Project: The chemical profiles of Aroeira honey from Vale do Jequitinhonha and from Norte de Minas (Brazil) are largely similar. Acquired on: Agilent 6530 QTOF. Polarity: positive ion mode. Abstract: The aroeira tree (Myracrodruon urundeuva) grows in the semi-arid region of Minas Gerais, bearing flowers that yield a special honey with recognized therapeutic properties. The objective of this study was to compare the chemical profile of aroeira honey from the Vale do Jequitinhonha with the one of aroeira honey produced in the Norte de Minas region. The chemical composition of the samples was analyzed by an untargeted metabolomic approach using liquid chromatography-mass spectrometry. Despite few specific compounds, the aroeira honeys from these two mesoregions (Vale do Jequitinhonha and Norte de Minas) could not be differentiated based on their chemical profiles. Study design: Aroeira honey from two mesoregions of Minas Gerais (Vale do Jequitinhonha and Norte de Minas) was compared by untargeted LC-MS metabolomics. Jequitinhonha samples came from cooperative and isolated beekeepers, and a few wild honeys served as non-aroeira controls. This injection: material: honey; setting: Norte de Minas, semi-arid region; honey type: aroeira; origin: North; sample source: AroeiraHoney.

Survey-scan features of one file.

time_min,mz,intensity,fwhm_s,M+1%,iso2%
8.42,315.157,1.8e3,11,-,-
8.43,140.956,1.3e3,3,-,-
8.44,283.174,1.9e3,3,-,-
8.44,400.151,1.7e3,4,-,-
8.44,441.801,1.3e3,19,-,-
8.45,261.126,1.7e3,10,-,-
8.45,273.185,1.3e3,7,-,-
8.45,135.044,2.1e3,5,-,-
8.45,149.060,2.0e3,5,-,-
8.45,445.796,1.4e3,12,-,-
8.45,349.096,1.2e3,10,-,-
8.45,300.109,1.2e3,4,-,-
8.46,225.109,2.3e3,6,-,-
8.46,499.141,2.2e3,4,-,-
8.46,507.265,2.0e3,4,-,-
8.46,105.033,1.3e3,7,-,-
8.47,304.118,2.4e3,6,-,-
8.48,137.060,2.3e3,7,-,-
8.48,334.107,1.3e3,16,-,-
8.49,116.071,2.3e3,4,-,-
8.49,375.158,2.0e3,7,-,-
8.49,167.031,1.1e3,5,-,-
8.49,461.156,1.1e3,5,-,-
8.50,287.109,2.1e3,6,-,-
8.51,362.160,1.5e3,4,-,-
8.51,333.142,1.2e3,7,-,-
8.51,264.123,1.2e3,9,-,-
8.51,439.149,1.7e3,4,-,-
8.51,211.088,1.6e3,3,-,-
8.51,337.139,1.3e3,4,-,-
8.51,151.075,1.3e3,7,-,-
8.51,334.110,1.2e3,2,-,-
8.52,325.119,3.8e3,4,23,-
8.52,128.051,1.4e3,7,-,-
8.52,325.158,1.4e3,4,-,-
8.52,241.098,1.3e3,6,-,-
8.52,321.136,1.3e3,5,-,-
8.52,245.102,1.2e3,5,-,-
8.52,133.065,1.2e3,6,-,-
8.53,210.113,2.5e3,3,-,-
8.53,342.155,2.2e3,8,-,-
8.53,214.087,2.0e3,4,-,-
8.53,128.048,1.7e3,4,-,-
8.54,244.166,3.8e3,6,-,-
8.54,320.186,1.6e3,4,-,-
8.55,169.076,4.1e3,4,-,-
8.55,127.040,1.6e3,3,-,-
8.56,244.164,3.0e3,6,-,-
8.56,479.167,2.3e3,4,40,-
8.56,323.194,1.2e3,4,-,-
8.56,176.103,1.2e3,6,-,-
8.56,293.100,1.1e3,5,-,-
8.57,161.106,4.1e3,4,21,-
8.57,135.080,2.4e3,6,-,-
8.57,116.058,2.2e3,4,-,-
8.57,447.132,1.9e3,4,-,-
8.57,265.029,1.4e3,5,-,-
8.58,249.061,5.5e3,5,-,-
8.58,127.054,1.4e3,3,-,-
8.59,227.079,4.5e3,4,-,-
8.59,103.054,1.2e3,7,-,-
8.60,190.123,5.1e3,5,-,-
8.60,275.050,2.4e3,12,-,-
8.60,311.102,1.7e3,5,-,-
8.60,301.003,1.4e3,6,-,-
8.60,337.173,1.3e3,8,-,-
8.61,429.164,1.6e3,8,-,-
8.61,387.152,1.4e3,3,-,-
8.61,360.104,1.1e3,4,-,-
8.62,465.187,3.5e3,4,28,-
8.62,375.155,3.3e3,5,-,-
8.62,429.168,1.8e3,5,-,-
8.62,297.031,1.3e3,15,-,-
8.62,321.147,1.2e3,6,-,-
8.62,247.109,1.4e3,4,-,-
8.62,123.080,1.2e3,6,-,-
8.63,121.029,4.9e3,5,-,-
8.63,365.136,3.2e3,4,-,-
8.63,108.080,1.5e3,20,-,-
8.63,122.966,1.4e3,4,-,-
8.63,244.098,1.3e3,7,-,-
8.63,216.122,1.1e3,15,-,-
8.63,124.039,1.1e3,5,-,-
8.63,349.095,1.1e3,6,-,-
8.64,329.171,3.4e3,8,-,-
8.64,315.155,3.1e3,6,31,-
8.64,365.131,2.9e3,5,-,-
8.64,161.060,2.6e3,11,-,-
8.64,121.084,1.6e3,9,-,-
8.64,133.065,1.5e3,4,-,-
8.64,261.043,1.3e3,6,-,-
8.64,127.039,1.2e3,3,-,-
8.64,134.892,1.2e3,15,-,-
8.64,273.221,1.2e3,3,-,-
8.64,136.112,1.1e3,16,-,-
8.65,261.129,1.8e3,10,-,-
8.65,313.179,1.6e3,7,-,-
8.65,144.102,1.4e3,3,-,-
8.65,204.980,1.1e3,4,-,-
8.66,297.241,4.2e3,6,-,-
8.66,347.124,3.9e3,22,27,-
8.66,279.162,1.7e3,8,-,-
8.66,406.135,1.5e3,3,-,-
8.66,127.073,1.3e3,24,-,-
8.66,325.271,1.2e3,10,-,-
8.67,431.181,2.6e3,7,-,-
8.67,279.159,1.8e3,12,-,-
8.67,280.144,1.7e3,5,-,-
8.67,405.164,3.9e3,5,-,-
8.67,287.105,2.5e3,8,21,-
8.67,403.153,2.1e3,5,-,-
8.67,390.183,2.0e3,4,-,-
8.67,376.098,1.1e3,8,-,-
8.68,273.185,1.9e3,10,-,-
8.68,943.993,1.9e3,9,-,-
8.68,111.044,1.4e3,25,-,-
8.68,297.088,1.3e3,11,-,-
8.68,119.087,1.2e3,11,-,-
8.68,441.299,1.2e3,45,-,-
8.69,137.964,1.4e3,12,-,-
8.69,140.958,1.3e3,13,-,-
8.69,267.119,1.2e3,3,-,-
8.69,360.108,1.1e3,6,-,-
8.70,320.186,1.4e3,5,-,-
8.70,170.996,1.3e3,31,-,-
8.70,110.071,1.3e3,6,-,-
8.70,441.295,1.1e3,6,-,-
8.71,256.108,4.2e3,3,18,-
8.71,283.109,1.3e3,6,-,-
8.71,139.074,1.3e3,11,-,-
8.71,126.949,1.1e3,19,-,-
8.72,275.147,4.9e3,6,-,-
8.72,158.060,1.6e3,5,-,-
8.72,127.073,1.2e3,10,-,-
8.72,304.129,1.1e3,3,-,-
8.73,373.183,5.2e3,5,27,-
8.74,211.087,4.2e3,4,-,-
8.74,271.107,3.1e3,5,-,-
8.74,261.131,1.5e3,5,-,-
8.74,241.095,1.2e3,4,-,-
8.75,271.111,3.3e3,5,-,-
8.75,260.067,1.3e3,3,-,-
8.76,155.155,2.9e3,14,-,-
8.76,126.968,1.4e3,29,-,-
8.76,127.039,1.4e3,6,-,-
8.77,265.023,1.9e3,10,-,-
8.77,167.033,1.5e3,5,-,-
8.77,333.143,1.3e3,5,-,-
8.78,499.143,2.7e3,4,37,-
8.78,105.033,2.1e3,6,-,-
8.78,263.138,1.5e3,5,-,-
8.78,201.122,1.5e3,4,-,-
8.79,381.144,2.3e3,11,-,-
8.79,376.099,1.8e3,7,-,-
8.79,318.117,1.8e3,3,-,-
8.79,225.110,1.3e3,11,-,-
8.79,347.086,1.2e3,6,-,-
8.79,186.147,1.2e3,6,-,-
8.80,107.073,3.0e3,25,-,-
8.81,266.129,1.8e3,4,-,-
8.81,305.160,1.5e3,5,-,-
8.81,169.123,1.5e3,4,-,-
8.81,109.030,1.4e3,7,-,-
8.82,243.093,1.9e3,4,-,-
8.82,465.188,1.7e3,6,48,-
8.83,359.133,2.2e3,7,-,-
8.83,294.105,1.2e3,3,-,-
8.83,151.112,1.2e3,5,-,-
8.83,217.105,1.1e3,6,-,-
8.83,387.143,2.5e3,7,-,-
8.83,376.195,1.5e3,4,-,-
8.84,425.208,1.5e3,4,-,-
8.84,263.024,1.5e3,8,-,-
8.84,681.223,1.4e3,5,-,-
8.84,629.187,1.4e3,4,-,-
8.84,266.979,1.3e3,6,-,-
8.84,123.044,1.2e3,11,-,-
8.85,118.980,3.2e3,8,-,-
8.85,393.297,3.0e3,56,30,-
8.85,147.983,2.0e3,8,-,-
8.85,538.142,1.9e3,4,-,-
8.85,307.151,1.7e3,3,-,-
8.85,225.993,1.6e3,3,-,-
8.85,441.298,1.6e3,8,-,-
8.85,206.974,1.3e3,5,-,-
8.85,411.164,1.2e3,6,-,-
8.85,347.085,1.2e3,7,-,-
8.85,176.986,1.1e3,7,-,-
8.86,425.052,5.0e3,6,22,-
8.86,629.091,4.9e3,4,34,-
8.86,156.034,4.3e3,5,22,-
8.86,253.029,3.7e3,6,-,-
8.86,353.121,3.5e3,4,-,-
8.86,300.979,3.3e3,7,-,-
8.86,357.116,3.1e3,5,-,-
8.86,449.076,2.9e3,5,24,-
8.86,583.134,2.8e3,5,37,-
8.86,105.036,2.6e3,11,-,-
8.86,107.050,2.6e3,11,-,-
8.86,162.039,2.4e3,4,-,-
8.86,210.961,2.2e3,6,-,-
8.86,193.016,2.1e3,8,-,-
8.86,321.096,2.1e3,5,-,-
8.86,431.178,2.1e3,3,40,-
8.86,407.137,2.1e3,5,-,-
8.86,189.989,2.0e3,3,-,-
8.86,102.506,2.0e3,6,-,-
8.86,827.116,2.0e3,3,54,-
8.86,136.051,1.6e3,6,-,-
8.86,535.118,1.6e3,4,-,-
8.86,175.006,1.5e3,7,-,-
8.86,281.027,1.4e3,5,-,-
8.86,303.013,1.4e3,8,-,-
8.86,329.106,1.4e3,4,-,-
8.86,605.111,1.2e3,5,-,-
8.86,345.043,1.1e3,11,-,-
8.86,160.990,1.1e3,4,-,-
8.87,208.990,4.8e3,7,-,-
8.87,264.980,4.8e3,6,25,-
8.87,254.951,4.5e3,6,22,36
8.87,136.076,4.2e3,5,-,-
8.87,569.148,4.0e3,3,53,36
8.87,431.068,3.8e3,5,-,-
8.87,623.075,3.2e3,4,-,-
8.87,225.034,3.1e3,6,-,-
8.87,805.134,2.7e3,4,-,-
8.87,401.073,2.6e3,7,-,-
8.87,176.040,2.5e3,3,29,-
8.87,431.182,2.3e3,5,36,-
8.87,833.129,2.3e3,4,-,-
8.87,143.048,1.9e3,4,-,-
8.87,161.055,1.8e3,5,-,-
8.87,360.106,1.7e3,7,-,-
8.87,290.130,1.7e3,7,-,-
8.87,549.109,1.7e3,4,-,-
8.87,501.047,1.7e3,5,-,-
8.87,192.992,1.7e3,4,-,-
8.87,589.116,1.6e3,3,-,-
8.87,635.108,1.5e3,4,-,-
8.87,565.125,1.5e3,5,-,-
8.87,154.522,1.4e3,6,-,-
8.87,133.028,1.2e3,5,-,-
8.87,483.026,1.2e3,6,-,-
8.87,206.033,1.1e3,4,-,-
8.88,205.029,4.3e3,6,-,-
8.88,365.105,2.3e3,2,-,-
8.88,389.169,2.0e3,5,-,-
8.88,275.132,1.4e3,6,-,-
8.88,283.106,1.4e3,4,-,-
8.88,389.080,1.3e3,5,-,-
8.88,154.044,1.2e3,5,-,-
8.89,234.030,3.0e3,7,-,-
8.89,235.027,2.9e3,6,-,-
8.89,223.001,2.8e3,7,-,-
8.89,363.081,1.6e3,4,-,-
8.89,429.170,1.4e3,8,-,-
8.89,166.122,1.4e3,7,-,-
8.89,127.044,1.3e3,5,-,-
8.89,384.196,1.2e3,5,-,-
8.89,499.145,4.6e3,4,26,-
8.89,155.153,2.4e3,9,-,-
8.89,287.109,2.1e3,13,-,-
8.89,240.976,1.3e3,10,-,-
8.89,384.160,1.2e3,5,-,-
8.89,432.071,1.2e3,4,-,-
8.89,294.030,1.2e3,3,-,-
8.90,115.054,2.8e3,4,-,-
8.90,224.999,1.5e3,7,-,-
8.90,261.128,1.4e3,12,-,-
8.90,131.072,1.2e3,4,-,-
8.90,170.072,1.1e3,6,-,-
8.91,117.062,3.3e3,4,-,-
8.91,143.072,3.3e3,5,-,-
8.91,195.091,3.0e3,4,-,-
8.91,175.122,2.6e3,4,-,-
8.91,305.148,2.3e3,4,-,-
8.91,255.111,1.4e3,3,-,-
8.91,355.129,1.4e3,5,-,-
8.92,353.303,1.5e3,23,-,-
8.92,329.112,1.3e3,5,-,-
8.92,152.986,1.2e3,4,-,-
8.93,106.066,5.1e3,3,-,-
8.93,267.119,3.9e3,5,-,-
8.93,343.133,1.7e3,4,-,-
8.93,127.038,1.6e3,13,-,-
8.93,217.102,1.1e3,7,-,-
8.94,120.081,2.8e3,5,-,-
8.94,329.160,2.3e3,3,-,-
8.94,513.157,1.7e3,5,-,-
8.94,267.122,4.2e3,4,-,-
8.95,151.076,4.6e3,4,-,-
8.95,299.102,4.5e3,4,-,-
8.95,108.057,2.3e3,5,-,-
8.95,235.028,1.9e3,6,-,-
8.95,119.049,1.9e3,10,-,-
8.95,343.128,1.7e3,5,-,-
8.95,281.098,1.6e3,4,-,-
8.95,126.949,1.2e3,11,-,-
8.96,133.065,4.3e3,4,13,-
8.96,105.070,2.9e3,9,-,-
8.96,327.201,2.8e3,4,-,-
8.96,123.080,2.3e3,4,-,-
8.96,219.049,1.7e3,4,-,-
8.96,104.050,1.3e3,6,-,-
8.96,315.151,1.3e3,6,-,-
8.96,189.019,1.2e3,6,-,-
8.96,103.055,1.2e3,8,-,-
8.97,118.042,1.4e3,4,-,-
8.97,450.244,1.4e3,5,-,-
8.97,344.228,1.1e3,3,-,-
8.98,117.057,2.7e3,5,-,-
8.98,409.152,2.6e3,5,-,-
8.98,351.134,2.5e3,5,36,-
8.99,131.162,4.8e3,15,-,-
8.99,118.065,3.5e3,8,-,-
8.99,127.006,1.5e3,4,-,-
8.99,265.023,1.4e3,19,-,-
8.99,332.149,1.3e3,3,-,-
8.99,207.032,1.2e3,4,-,-
8.99,135.117,5.3e3,5,-,-
8.99,153.128,4.8e3,4,16,-
8.99,107.085,3.3e3,6,-,-
8.99,257.124,2.7e3,4,-,-
8.99,209.085,2.3e3,5,-,-
8.99,461.241,2.2e3,4,-,-
8.99,597.296,1.9e3,3,36,-
8.99,128.050,1.9e3,5,-,-
8.99,123.099,1.6e3,25,-,-
8.99,325.074,1.4e3,4,-,-
8.99,143.001,1.3e3,4,-,-
8.99,191.074,1.3e3,3,-,-
9.00,218.118,3.4e3,6,-,-
9.00,435.236,2.7e3,3,31,60
9.00,263.074,2.1e3,5,-,-
9.00,303.106,2.0e3,3,-,-
9.00,387.163,1.3e3,5,-,-
9.00,480.254,1.3e3,6,-,-
9.00,243.091,1.1e3,7,-,-
9.01,195.157,3.0e3,4,-,-
9.01,247.094,1.3e3,3,-,-
9.01,111.082,1.1e3,6,-,-
9.01,104.108,1.1e3,8,-,-
9.02,261.111,3.1e3,4,-,-
9.02,228.128,2.9e3,5,-,-
9.02,221.117,2.5e3,4,-,-
9.02,371.172,1.5e3,5,-,-
9.03,225.109,3.0e3,10,-,-
9.03,281.136,1.8e3,5,-,-
9.03,271.086,1.6e3,3,-,-
9.03,179.106,1.3e3,4,-,-
9.04,348.130,1.1e3,5,-,-
9.05,232.134,2.2e3,10,-,-
9.05,108.082,1.4e3,22,-,-
9.05,279.157,1.3e3,9,-,-
9.05,127.072,1.1e3,4,-,-
9.06,363.163,3.4e3,5,20,-
9.06,194.119,1.2e3,9,-,-
9.07,285.159,2.8e3,7,-,-
9.07,245.136,2.4e3,10,-,-
9.07,137.964,1.2e3,6,-,-
9.07,114.951,1.1e3,9,-,-
9.08,275.146,2.9e3,5,-,-
9.08,263.138,2.3e3,5,-,-
9.08,284.104,2.0e3,3,-,-
9.08,149.060,1.8e3,17,-,-
9.09,329.114,1.8e3,4,-,-
9.09,343.094,1.1e3,4,-,-
9.10,179.069,1.2e3,8,-,-
9.10,276.159,3.6e3,5,-,-
9.10,195.092,3.4e3,4,23,-
9.10,173.109,1.5e3,3,-,-
9.10,261.127,1.3e3,3,-,-
9.11,359.131,3.5e3,4,27,-
9.11,267.120,3.1e3,5,17,-
9.11,149.096,1.9e3,4,-,-
9.11,167.106,1.8e3,5,-,-
9.11,347.082,1.2e3,9,-,-
9.12,366.116,2.5e3,4,-,-
9.12,371.167,1.8e3,6,-,-
9.12,152.903,1.3e3,9,-,-
9.12,121.102,1.2e3,3,-,-
9.12,349.102,1.1e3,6,-,-
9.13,344.134,2.3e3,5,-,-
9.13,120.081,2.0e3,4,-,-
9.13,407.181,1.3e3,8,-,-
9.13,441.805,1.1e3,10,-,-
9.14,381.141,2.2e3,8,-,-
9.14,372.163,1.4e3,4,-,-
9.14,201.123,1.3e3,5,-,-
9.14,161.062,1.2e3,6,-,-
9.14,170.996,1.2e3,20,-,-
9.15,176.985,2.8e3,5,-,-
9.15,113.964,2.5e3,19,-,-
9.15,357.117,2.4e3,5,-,-
9.15,256.096,1.3e3,9,-,-
9.15,267.063,1.1e3,6,-,-
9.16,223.093,3.2e3,4,-,-
9.16,379.150,2.7e3,6,34,-
9.16,455.152,2.0e3,5,-,-
9.16,129.102,1.5e3,24,-,-
